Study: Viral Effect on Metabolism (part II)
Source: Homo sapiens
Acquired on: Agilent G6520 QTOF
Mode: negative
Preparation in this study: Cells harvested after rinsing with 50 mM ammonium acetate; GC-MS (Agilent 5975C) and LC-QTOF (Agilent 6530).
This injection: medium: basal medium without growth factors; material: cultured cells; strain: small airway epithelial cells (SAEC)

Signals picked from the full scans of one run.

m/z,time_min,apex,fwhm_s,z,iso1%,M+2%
225.072,19.33,1.4e3,34,-,-,-
392.246,19.33,1.1e3,14,-,-,-
389.266,19.35,1.3e3,26,-,-,-
122.969,19.35,1.2e3,75,-,-,-
398.956,19.37,1.2e3,12,-,-,-
499.286,19.37,1.1e3,7,-,-,-
511.304,19.38,1.4e3,23,-,-,-
460.306,19.40,1.7e3,56,-,-,-
235.181,19.40,1.2e3,19,-,-,-
515.294,19.42,1.2e3,4,-,-,-
297.204,19.45,1.7e3,12,-,-,-
220.066,19.45,1.5e3,51,-,-,-
359.201,19.45,1.4e3,67,-,-,-
600.376,19.45,1.2e3,24,-,-,-
424.560,19.45,1.2e3,15,-,-,-
301.235,19.47,2.0e3,199,-,-,-
514.299,19.47,1.4e3,78,-,-,-
180.995,19.47,1.3e3,48,-,-,-
287.047,19.47,1.2e3,27,-,-,-
635.363,19.47,1.2e3,121,-,-,-
377.186,19.47,1.1e3,21,-,-,-
850.127,19.48,1.4e3,11,-,-,-
462.284,19.48,1.3e3,23,-,-,-
472.987,19.48,1.2e3,9,-,-,-
968.002,19.50,1.2e3,114,-,-,-
259.921,19.52,1.1e3,55,-,-,-
451.310,19.53,1.4e3,59,-,-,-
327.012,19.53,1.1e3,7,-,-,-
792.102,19.55,1.4e3,15,1,30,-
332.016,19.57,2.3e3,10,-,-,-
396.865,19.57,1.2e3,25,-,-,-
312.987,19.58,2.2e3,117,1,30,-
461.053,19.60,1.3e3,10,-,-,-
395.545,19.60,1.2e3,13,-,-,-
345.088,19.62,1.2e3,87,-,-,-
673.062,19.63,1.5e3,9,-,-,-
336.028,19.63,1.4e3,11,-,-,-
868.053,19.63,1.4e3,10,-,-,-
399.099,19.63,1.2e3,11,-,-,-
117.001,19.63,1.2e3,8,-,-,-
490.539,19.63,1.1e3,6,-,-,-
760.075,19.65,2.1e3,12,-,-,-
728.149,19.65,1.9e3,12,-,-,-
472.527,19.65,1.7e3,8,-,-,-
274.054,19.65,1.6e3,23,-,-,-
852.081,19.65,1.5e3,10,-,-,-
408.016,19.65,1.3e3,12,-,-,-
195.035,19.67,1.5e3,56,-,-,-
814.069,19.67,1.3e3,11,-,-,-
434.039,19.68,2.1e3,11,-,-,-
758.063,19.70,1.5e3,9,1,34,-
798.088,19.72,1.7e3,11,-,-,-
406.247,19.72,1.3e3,116,-,-,-
365.109,19.73,1.2e3,111,-,-,-
378.528,19.75,1.3e3,13,-,-,-
420.264,19.75,1.1e3,11,-,-,-
422.985,19.77,2.2e3,7,-,-,-
263.040,19.77,1.7e3,38,-,-,-
286.101,19.77,1.2e3,37,-,-,-
339.029,19.78,2.1e3,15,-,-,-
782.038,19.78,1.4e3,10,-,-,-
431.279,19.78,1.3e3,15,-,-,-
389.262,19.80,1.3e3,12,-,-,-
515.286,19.80,1.1e3,28,-,-,-
330.997,19.82,1.8e3,20,-,-,-
318.148,19.82,1.6e3,221,-,-,-
431.274,19.83,1.3e3,60,-,-,-
361.192,19.83,1.1e3,68,-,-,-
273.241,19.85,1.2e3,24,-,-,-
327.016,19.87,1.3e3,47,-,-,-
345.090,19.87,1.1e3,12,-,-,-
334.145,19.88,1.3e3,69,-,-,-
262.074,19.88,1.3e3,20,-,-,-
462.288,19.88,1.2e3,14,-,-,-
263.102,19.88,1.2e3,19,-,-,-
297.202,19.90,1.7e3,70,-,-,-
232.178,19.92,2.2e3,285,-,-,-
330.999,19.92,2.0e3,16,-,-,-
132.998,19.92,1.9e3,38,-,-,-
176.933,19.92,1.3e3,17,-,-,-
430.964,19.92,1.1e3,10,-,-,-
419.272,19.93,1.8e3,26,-,-,-
477.330,19.93,1.8e3,23,-,-,-
445.289,19.95,1.6e3,40,-,-,-
650.422,19.95,1.2e3,94,-,-,-
511.293,19.97,1.3e3,13,-,-,-
392.245,19.97,1.2e3,43,-,-,-
301.235,19.98,2.1e3,90,-,-,-
293.891,19.98,1.2e3,77,-,-,-
168.965,20.00,1.3e3,25,-,-,-
123.034,20.02,1.1e3,70,-,-,-
490.303,20.03,1.3e3,22,-,-,-
571.239,20.03,1.3e3,91,-,-,-
339.015,20.05,1.5e3,6,-,-,-
414.540,20.05,1.1e3,10,-,-,-
418.249,20.08,1.8e3,33,-,-,-
474.278,20.08,1.2e3,59,-,-,-
375.180,20.10,1.7e3,63,-,-,-
419.272,20.10,1.7e3,6,-,-,-
263.039,20.10,1.6e3,28,-,-,-
